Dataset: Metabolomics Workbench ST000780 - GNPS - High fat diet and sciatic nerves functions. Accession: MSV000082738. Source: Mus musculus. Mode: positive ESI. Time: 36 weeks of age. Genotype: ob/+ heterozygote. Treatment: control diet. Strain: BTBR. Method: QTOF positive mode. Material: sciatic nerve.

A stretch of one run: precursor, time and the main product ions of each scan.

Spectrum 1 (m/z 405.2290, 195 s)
59.061; 10.0
131.061; 5.6
131.077; 6.3
149.022; 9.0
195.038; 12.7
314.270; 27.2
323.222; 16.5
345.220; 13.7
388.326; 7.3
405.231; 100.0

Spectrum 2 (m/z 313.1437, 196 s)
59.064; 4.3
91.056; 100.0
149.023; 91.5
205.082; 8.1
222.798; 5.6
222.902; 8.4
227.181; 14.2
296.192; 19.4
296.225; 14.6
296.236; 16.2

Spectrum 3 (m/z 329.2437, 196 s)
59.042; 1.2
75.027; 1.8
98.983; 2.1
174.996; 0.7
312.229; 2.8
312.295; 3.7
329.244; 100.0

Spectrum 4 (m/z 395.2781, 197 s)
98.939; 2.3
114.073; 0.8
140.987; 1.7
140.997; 0.9
201.044; 17.0
378.268; 0.9
395.276; 100.0

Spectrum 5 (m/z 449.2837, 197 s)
59.062; 10.8
104.993; 10.8
116.965; 5.6
195.041; 7.4
254.996; 4.9
315.225; 9.3
367.281; 100.0
389.267; 20.5
407.263; 3.6
414.316; 3.6

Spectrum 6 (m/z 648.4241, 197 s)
147.123; 3.3
171.106; 5.5
259.154; 20.1
323.222; 5.1
339.290; 13.6
390.275; 12.3
507.405; 24.4
607.485; 7.3
607.516; 3.7
648.416; 100.0

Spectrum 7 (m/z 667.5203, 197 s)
309.210; 19.8
323.227; 27.6
327.221; 2.2
341.235; 2.8
383.234; 1.0
383.250; 7.5
607.499; 18.3
625.522; 1.4
649.508; 2.4
667.516; 100.0

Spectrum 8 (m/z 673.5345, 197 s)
315.230; 2.4
329.243; 100.0
367.282; 18.5
389.262; 4.7
547.025; 3.1
548.008; 2.7
574.328; 4.2
613.491; 4.3
613.518; 3.8
673.531; 65.7

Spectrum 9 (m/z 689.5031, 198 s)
239.008; 4.4
327.081; 3.5
345.216; 16.2
405.234; 12.9
437.257; 4.0
615.461; 8.4
629.477; 100.0
630.483; 5.3
672.479; 5.2
689.506; 69.5

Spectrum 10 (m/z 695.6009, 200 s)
59.063; 6.5
195.043; 4.7
217.018; 37.0
350.302; 6.6
351.309; 100.0
411.044; 52.1
517.256; 4.2
577.281; 4.1
580.536; 39.5
695.606; 26.0

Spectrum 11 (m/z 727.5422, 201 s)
195.036; 2.8
309.209; 16.4
323.227; 15.4
383.250; 11.8
441.981; 8.6
442.991; 3.5
443.270; 22.0
607.495; 20.9
667.519; 100.0
727.532; 11.4

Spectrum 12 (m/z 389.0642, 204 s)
116.968; 29.6
134.979; 4.8
152.989; 2.0
195.036; 100.0
371.054; 17.4
389.066; 5.8

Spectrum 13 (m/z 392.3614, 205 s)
59.062; 100.0
113.061; 11.5
149.023; 96.3
150.026; 50.1
167.034; 18.1
168.035; 7.7
234.199; 4.3
271.935; 10.8
279.161; 5.6
280.161; 7.1

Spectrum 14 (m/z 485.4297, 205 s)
59.064; 5.7
83.085; 3.8
100.113; 67.9
121.117; 2.5
324.238; 2.7
425.264; 4.6
450.237; 1.6
485.434; 100.0

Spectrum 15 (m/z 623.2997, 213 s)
59.062; 10.7
195.037; 5.4
265.179; 2.5
371.053; 5.4
429.273; 1.6
487.227; 1.9
489.237; 2.9
501.249; 2.1
561.266; 10.8
623.301; 100.0

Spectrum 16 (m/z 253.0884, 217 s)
59.062; 46.2
88.938; 2.1
114.952; 3.9
116.968; 73.0
134.979; 6.0
152.990; 3.1
195.035; 100.0
253.089; 8.8

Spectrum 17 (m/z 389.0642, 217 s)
116.968; 31.1
134.978; 4.0
195.036; 100.0
371.054; 20.1
389.064; 6.8

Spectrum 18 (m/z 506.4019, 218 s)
187.099; 8.0
195.035; 9.1
267.268; 13.4
341.303; 82.1
355.284; 8.1
359.317; 35.9
397.330; 100.0
471.364; 84.0
489.374; 28.2
506.406; 40.5

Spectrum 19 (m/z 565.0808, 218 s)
116.971; 3.4
195.036; 27.6
268.951; 3.7
310.998; 2.9
329.009; 14.5
353.043; 4.5
371.053; 100.0
565.086; 7.7

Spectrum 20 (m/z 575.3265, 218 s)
217.017; 100.0
323.224; 2.0
381.296; 10.9
457.287; 3.5
575.325; 31.1

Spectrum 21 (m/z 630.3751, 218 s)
223.066; 22.3
357.070; 51.9
371.092; 26.4
372.106; 25.9
373.090; 29.3
447.119; 24.0
531.262; 21.4
570.202; 22.2
570.234; 22.2
630.375; 100.0

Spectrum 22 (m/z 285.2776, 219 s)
57.074; 5.6
108.909; 7.2
116.967; 31.1
150.956; 13.2
157.127; 3.9
187.167; 4.2
193.005; 11.6
215.210; 4.5
268.128; 3.8
285.282; 100.0

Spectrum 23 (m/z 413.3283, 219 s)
100.111; 19.3
146.872; 18.8
217.017; 8.7
218.023; 8.8
232.983; 74.6
293.003; 100.0
301.141; 53.1
311.012; 11.8
353.024; 22.3
413.323; 40.2

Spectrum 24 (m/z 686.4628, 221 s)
219.177; 8.1
279.124; 26.2
310.307; 8.9
311.316; 6.4
335.187; 9.1
415.166; 11.2
445.186; 45.5
501.245; 16.4
557.310; 8.2
686.464; 100.0

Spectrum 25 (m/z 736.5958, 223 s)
341.304; 36.7
342.308; 48.7
343.311; 28.4
359.315; 47.6
360.319; 72.6
361.321; 43.7
377.344; 38.8
378.289; 100.0
378.348; 26.6
557.443; 94.8

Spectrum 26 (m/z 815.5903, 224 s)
323.225; 28.2
341.235; 3.3
397.262; 10.2
415.272; 6.5
457.283; 100.0
663.522; 8.6
681.532; 10.6
755.568; 42.3
815.589; 86.0

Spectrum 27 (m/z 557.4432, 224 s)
112.028; 2.8
223.046; 2.9
245.158; 10.9
323.228; 21.2
341.237; 3.2
341.300; 3.8
378.290; 100.0
378.791; 2.6
415.274; 11.7
557.441; 85.4

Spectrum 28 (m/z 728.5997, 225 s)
323.229; 8.8
339.290; 29.9
341.309; 24.4
370.302; 78.2
390.285; 10.4
399.295; 37.7
549.453; 100.0
549.955; 10.5
587.547; 7.4
728.595; 44.1

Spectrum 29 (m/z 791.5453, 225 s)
323.226; 19.0
341.237; 2.3
397.263; 10.0
415.273; 10.1
433.238; 9.4
606.554; 3.3
663.525; 14.8
681.533; 19.9
755.567; 31.4
791.546; 100.0

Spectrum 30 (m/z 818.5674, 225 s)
323.226; 18.2
341.236; 2.1
397.264; 6.1
460.258; 70.8
478.269; 1.6
663.517; 2.1
681.537; 2.7
755.573; 4.6
756.569; 4.6
818.565; 100.0

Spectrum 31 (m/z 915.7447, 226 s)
378.289; 50.1
557.443; 100.0
557.942; 2.2
736.596; 27.2
915.748; 2.7

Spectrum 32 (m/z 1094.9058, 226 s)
359.315; 5.4
360.320; 5.8
376.343; 5.6
377.346; 5.0
378.290; 26.1
557.442; 100.0
557.945; 9.3
736.599; 33.0
737.095; 2.9
915.748; 9.6

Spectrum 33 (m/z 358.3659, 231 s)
70.066; 0.7
88.077; 0.9
106.088; 1.0
152.061; 0.8
229.041; 0.8
247.053; 0.5
256.964; 1.4
340.358; 5.7
341.095; 15.7
358.367; 100.0

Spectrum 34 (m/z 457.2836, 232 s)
323.226; 100.0
341.236; 10.8
397.262; 11.0
457.283; 78.5

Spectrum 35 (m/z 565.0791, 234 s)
116.969; 2.8
195.036; 27.0
268.950; 3.3
310.995; 4.8
329.007; 10.4
353.040; 3.3
371.054; 100.0
565.081; 9.6

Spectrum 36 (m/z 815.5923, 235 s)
184.071; 2.2
323.226; 24.8
341.241; 3.8
397.259; 10.2
415.270; 6.0
457.281; 100.0
663.526; 8.9
681.532; 8.2
755.567; 35.4
815.589; 96.9

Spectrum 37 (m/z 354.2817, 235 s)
55.058; 2.9
69.072; 3.8
83.086; 3.4
95.086; 6.1
103.075; 5.8
175.132; 4.9
302.291; 11.9
319.303; 2.8
320.303; 53.5
337.329; 100.0

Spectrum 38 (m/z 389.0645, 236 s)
116.968; 29.1
134.979; 3.6
195.036; 100.0
371.056; 21.4
389.066; 6.3

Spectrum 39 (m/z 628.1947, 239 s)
223.064; 25.2
267.000; 20.3
281.051; 21.9
297.083; 9.1
341.019; 18.3
355.071; 91.0
371.101; 100.0
429.088; 18.2
445.117; 27.9
628.196; 57.5

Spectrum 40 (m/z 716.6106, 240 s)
353.238; 2.5
358.308; 100.0
381.300; 32.0
601.517; 4.6

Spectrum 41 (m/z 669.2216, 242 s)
59.063; 26.7
195.034; 4.5
279.093; 3.6
390.970; 3.4
471.294; 2.7
548.964; 9.5
607.221; 3.0
609.310; 4.0
609.362; 3.0
669.222; 100.0

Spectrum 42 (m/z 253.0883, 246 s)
59.063; 38.0
88.937; 2.6
114.952; 2.9
116.968; 69.5
134.980; 4.7
152.990; 2.4
195.036; 100.0
253.087; 10.1

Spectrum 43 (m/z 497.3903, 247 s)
59.063; 60.3
100.113; 17.1
133.088; 22.8
256.970; 27.4
283.173; 50.6
284.174; 67.9
381.298; 100.0
409.411; 38.7
462.418; 41.1
497.384; 64.0

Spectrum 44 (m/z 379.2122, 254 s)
149.020; 93.8
198.961; 44.5
214.955; 100.0
257.005; 15.7
258.968; 34.2
279.094; 38.2
280.091; 16.4
280.102; 32.5
317.316; 23.3
345.317; 30.4

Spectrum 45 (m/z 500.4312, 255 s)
100.113; 51.4
243.181; 5.2
337.236; 6.1
374.959; 17.3
374.986; 4.9
447.275; 8.8
465.265; 7.2
465.296; 15.6
482.334; 5.5
500.433; 100.0

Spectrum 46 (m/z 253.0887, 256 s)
59.062; 44.7
88.937; 2.6
114.953; 4.2
116.967; 76.4
134.978; 4.6
152.989; 2.7
195.036; 100.0
253.091; 9.1

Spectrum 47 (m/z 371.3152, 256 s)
59.062; 56.5
101.061; 24.4
111.043; 32.4
116.968; 62.3
129.055; 100.0
147.067; 51.3
195.035; 99.6
241.179; 24.8
268.265; 29.2
329.007; 41.9

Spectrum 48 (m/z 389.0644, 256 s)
116.968; 28.9
134.979; 5.1
152.987; 2.3
195.036; 100.0
371.053; 15.9
389.061; 5.7

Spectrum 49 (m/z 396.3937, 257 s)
57.074; 6.0
59.062; 69.4
101.062; 7.5
113.131; 8.3
121.029; 6.5
149.023; 100.0
249.079; 11.7
261.150; 22.5
379.211; 50.6
396.392; 28.8

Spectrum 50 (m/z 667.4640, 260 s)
59.063; 10.8
195.036; 2.8
430.395; 2.5
431.391; 5.4
552.504; 11.3
605.234; 4.9
667.465; 100.0

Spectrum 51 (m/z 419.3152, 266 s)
57.072; 11.9
71.087; 52.6
85.100; 18.3
127.150; 35.7
149.022; 100.0
251.049; 10.0
275.180; 27.9
293.189; 39.6
384.293; 28.8
419.312; 97.4

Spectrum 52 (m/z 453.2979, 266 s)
59.062; 3.5
89.059; 2.4
133.085; 6.0
157.080; 4.8
239.147; 2.0
240.154; 6.0
453.300; 100.0

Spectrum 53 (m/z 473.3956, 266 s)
59.062; 100.0
195.033; 32.3
195.060; 5.8
237.077; 14.4
237.090; 4.2
279.091; 27.2
473.388; 82.3

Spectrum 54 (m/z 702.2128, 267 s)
223.064; 16.7
266.998; 16.8
281.051; 19.4
341.014; 26.9
355.071; 79.6
371.102; 67.4
429.088; 53.2
445.119; 41.1
667.164; 7.6
702.211; 100.0

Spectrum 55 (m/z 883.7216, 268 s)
117.092; 3.0
175.135; 9.4
233.171; 5.2
291.212; 4.9
349.257; 2.4
407.297; 2.1
597.500; 2.6
599.434; 100.0
866.687; 30.5
883.716; 76.4

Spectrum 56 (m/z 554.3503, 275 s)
217.017; 100.0
281.053; 2.3
360.320; 4.5
371.094; 3.5
436.300; 2.5
554.351; 20.7

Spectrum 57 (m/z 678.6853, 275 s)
304.308; 6.4
322.319; 10.7
323.322; 9.6
324.324; 4.9
338.340; 32.8
339.344; 98.7
340.348; 100.0
341.093; 12.2
341.349; 30.9
678.682; 92.7

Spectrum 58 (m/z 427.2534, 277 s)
88.078; 3.3
164.986; 11.8
179.000; 23.8
180.981; 4.3
194.997; 4.7
247.068; 11.4
261.079; 4.2
279.088; 2.1
329.144; 1.8
427.250; 100.0

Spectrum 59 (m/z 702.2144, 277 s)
223.066; 34.2
266.998; 18.2
281.051; 30.9
297.084; 23.4
341.015; 34.4
355.071; 94.0
371.101; 79.6
429.093; 80.3
445.121; 77.3
702.208; 100.0

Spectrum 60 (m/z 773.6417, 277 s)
184.071; 2.6
376.287; 13.5
419.317; 8.4
436.308; 100.0
773.637; 74.1

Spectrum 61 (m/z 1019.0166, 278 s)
343.355; 4.4
344.350; 100.0
681.681; 71.2

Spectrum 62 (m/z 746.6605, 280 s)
360.323; 44.8
409.329; 100.0
746.661; 12.8

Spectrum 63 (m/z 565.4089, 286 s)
215.143; 3.7
223.051; 24.2
241.062; 3.9
271.204; 5.3
279.115; 14.6
335.176; 7.7
397.059; 7.0
413.323; 3.0
453.122; 27.3
509.184; 100.0

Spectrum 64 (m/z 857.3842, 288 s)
116.969; 2.4
195.036; 20.9
237.083; 100.0
672.503; 31.2
857.384; 41.9

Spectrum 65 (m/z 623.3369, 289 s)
223.052; 15.0
224.055; 11.6
280.118; 11.6
336.180; 12.2
454.126; 18.5
455.126; 22.7
510.188; 49.0
511.190; 100.0
566.250; 17.9
567.251; 80.0

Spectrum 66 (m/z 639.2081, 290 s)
335.176; 7.6
336.180; 8.9
453.121; 8.3
454.125; 10.7
509.183; 20.6
510.186; 31.7
565.245; 10.1
566.248; 35.6
621.307; 12.7
622.308; 100.0

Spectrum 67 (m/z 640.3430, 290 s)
336.180; 3.6
454.125; 5.2
455.128; 5.9
510.187; 15.0
511.190; 25.9
566.248; 7.0
567.252; 23.5
622.312; 6.9
623.312; 100.0
640.341; 15.6

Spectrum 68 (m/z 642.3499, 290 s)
456.131; 3.2
511.189; 5.2
512.195; 10.6
513.196; 11.5
568.253; 5.6
569.254; 12.0
624.316; 5.4
625.318; 100.0
642.345; 14.1

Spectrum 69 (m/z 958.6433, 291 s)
335.175; 2.2
338.340; 2.8
509.183; 10.9
565.243; 9.5
621.308; 100.0
958.637; 42.6

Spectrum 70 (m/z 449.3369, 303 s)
59.063; 100.0
116.970; 12.5
195.033; 18.5
220.234; 3.7
254.993; 4.0
255.015; 5.3
323.011; 4.5
368.338; 10.7
389.053; 4.9
431.013; 9.0

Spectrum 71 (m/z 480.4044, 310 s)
174.147; 8.3
281.055; 8.8
286.309; 2.3
289.285; 2.3
307.294; 2.4
339.293; 13.1
371.109; 2.6
372.974; 2.7
445.366; 28.7
480.401; 100.0

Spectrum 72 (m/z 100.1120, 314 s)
53.042; 4.4
55.057; 100.0
83.087; 70.5
100.114; 53.1

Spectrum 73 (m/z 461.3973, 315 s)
131.082; 13.5
151.071; 16.9
158.144; 7.4
165.093; 10.1
177.101; 11.8
326.312; 14.2
373.301; 11.4
387.366; 11.6
426.368; 8.1
429.367; 100.0

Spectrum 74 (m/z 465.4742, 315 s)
57.069; 3.2
100.112; 40.1
192.978; 2.9
284.294; 16.0
366.371; 100.0
366.397; 8.1
448.123; 22.3
448.369; 26.8

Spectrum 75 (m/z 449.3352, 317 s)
59.062; 72.5
100.111; 7.3
195.036; 17.7
244.826; 5.7
255.008; 20.3
292.995; 28.0
328.924; 9.9
350.085; 6.8
431.000; 15.1
449.337; 100.0

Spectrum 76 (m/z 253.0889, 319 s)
59.063; 41.8
116.968; 62.9
134.978; 5.2
152.989; 2.9
195.036; 100.0
253.091; 9.8

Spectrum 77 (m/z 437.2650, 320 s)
59.062; 96.2
149.023; 19.9
217.016; 8.0
256.963; 76.6
256.975; 21.2
274.976; 36.1
304.899; 9.5
437.259; 100.0

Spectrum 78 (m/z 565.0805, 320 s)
116.970; 2.6
195.036; 28.1
237.079; 2.3
268.947; 4.6
310.992; 4.1
328.999; 5.3
329.014; 6.4
353.043; 4.7
371.055; 100.0
565.082; 12.5

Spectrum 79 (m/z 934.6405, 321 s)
471.237; 10.4
527.299; 16.7
581.236; 10.0
637.300; 14.5
675.352; 8.7
693.363; 19.0
731.413; 13.1
749.424; 28.8
805.484; 10.4
934.637; 100.0

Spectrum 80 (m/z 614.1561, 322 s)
281.052; 66.5
282.053; 44.1
283.048; 72.0
297.081; 49.6
299.075; 45.1
355.068; 75.9
356.075; 38.9
357.069; 100.0
415.255; 36.1
597.131; 44.7

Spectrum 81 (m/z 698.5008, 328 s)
119.086; 12.5
133.066; 0.7
135.080; 0.8
385.296; 3.0
519.365; 3.0
533.353; 0.8
653.439; 31.6
698.493; 100.0

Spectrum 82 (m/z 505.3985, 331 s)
59.062; 96.5
116.969; 2.0
174.127; 8.2
505.404; 100.0

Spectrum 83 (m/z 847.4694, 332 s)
116.970; 4.0
195.036; 34.4
662.619; 10.7
748.185; 6.5
750.583; 100.0
767.571; 3.4
830.519; 8.5
830.577; 3.3

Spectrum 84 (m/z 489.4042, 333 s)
59.062; 17.9
195.036; 11.6
196.040; 0.9
237.079; 8.8
295.142; 2.8
342.314; 1.8
429.023; 0.7
431.352; 11.1
489.402; 100.0

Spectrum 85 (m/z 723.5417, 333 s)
146.984; 0.5
195.039; 1.3
217.011; 1.3
231.736; 1.4
500.473; 0.5
518.468; 1.5
540.471; 18.5
664.464; 24.3
664.511; 2.3
723.535; 100.0

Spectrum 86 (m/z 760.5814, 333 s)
184.073; 21.1
575.504; 20.2
619.465; 0.5
758.141; 1.5
760.578; 100.0

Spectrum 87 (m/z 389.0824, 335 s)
116.968; 30.9
134.979; 4.1
152.989; 2.3
195.036; 100.0
371.054; 17.5

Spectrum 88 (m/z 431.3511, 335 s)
116.968; 20.0
134.980; 6.9
151.080; 4.1
165.089; 4.9
167.069; 10.3
193.087; 5.4
195.036; 82.1
221.122; 4.5
237.083; 100.0
431.350; 83.7

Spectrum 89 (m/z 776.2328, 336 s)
266.996; 8.2
281.051; 15.7
341.015; 15.8
355.068; 40.3
371.100; 35.5
429.087; 17.9
445.121; 23.5
503.101; 15.8
741.193; 12.5
776.231; 100.0

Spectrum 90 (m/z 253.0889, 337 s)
59.063; 44.3
88.937; 2.7
114.952; 2.6
116.968; 66.7
134.978; 5.5
152.988; 2.4
195.036; 100.0
253.089; 10.7

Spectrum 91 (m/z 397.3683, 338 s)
59.062; 3.0
71.085; 2.2
149.022; 10.2
150.025; 8.6
256.961; 3.8
262.158; 5.1
277.028; 8.5
379.382; 2.3
380.211; 11.2
397.366; 100.0

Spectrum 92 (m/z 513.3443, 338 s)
85.029; 6.9
217.017; 9.4
350.877; 4.8
379.289; 65.7
397.301; 20.3
452.970; 3.6
452.988; 3.6
453.089; 5.4
453.348; 14.4
513.349; 100.0

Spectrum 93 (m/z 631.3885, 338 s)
195.036; 10.7
217.018; 100.0
253.087; 25.7
292.196; 5.0
437.369; 26.3
531.416; 5.1
532.436; 11.8
572.361; 7.0
572.371; 8.7
631.386; 35.0

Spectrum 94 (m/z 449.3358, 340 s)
59.063; 100.0
116.967; 27.1
195.037; 21.2
255.003; 49.1
314.282; 18.7
346.926; 16.7
368.341; 14.6
388.980; 22.5
431.015; 37.3
449.333; 98.1

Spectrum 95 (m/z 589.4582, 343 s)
59.063; 12.1
195.032; 1.6
201.045; 6.0
395.074; 18.7
395.282; 3.2
531.414; 3.3
547.369; 1.5
572.425; 3.1
572.458; 3.1
589.460; 100.0

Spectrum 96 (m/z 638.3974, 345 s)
223.051; 3.6
271.201; 3.4
279.117; 4.7
335.177; 5.0
453.121; 5.5
509.183; 28.1
523.469; 11.0
565.244; 16.5
621.307; 100.0
638.392; 10.5

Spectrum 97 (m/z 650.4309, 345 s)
83.087; 1.0
100.113; 13.0
277.171; 1.0
351.217; 7.6
439.222; 3.0
495.254; 5.1
551.316; 2.7
551.351; 2.0
633.476; 11.6
650.434; 100.0

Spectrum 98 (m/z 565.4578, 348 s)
59.063; 6.7
116.969; 6.0
195.037; 33.3
268.949; 4.7
310.992; 4.5
329.010; 12.9
371.053; 100.0
429.369; 5.6
489.394; 8.1
565.453; 24.4

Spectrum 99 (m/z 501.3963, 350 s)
115.027; 2.5
117.036; 16.9
341.306; 38.3
396.975; 4.7
397.007; 3.1
427.348; 6.5
466.399; 11.8
483.380; 100.0
484.268; 5.2

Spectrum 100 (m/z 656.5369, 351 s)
59.063; 22.7
195.036; 4.7
281.015; 4.4
309.043; 11.5
467.391; 4.8
591.376; 23.4
591.410; 5.4
621.425; 7.9
621.455; 5.6
656.530; 100.0
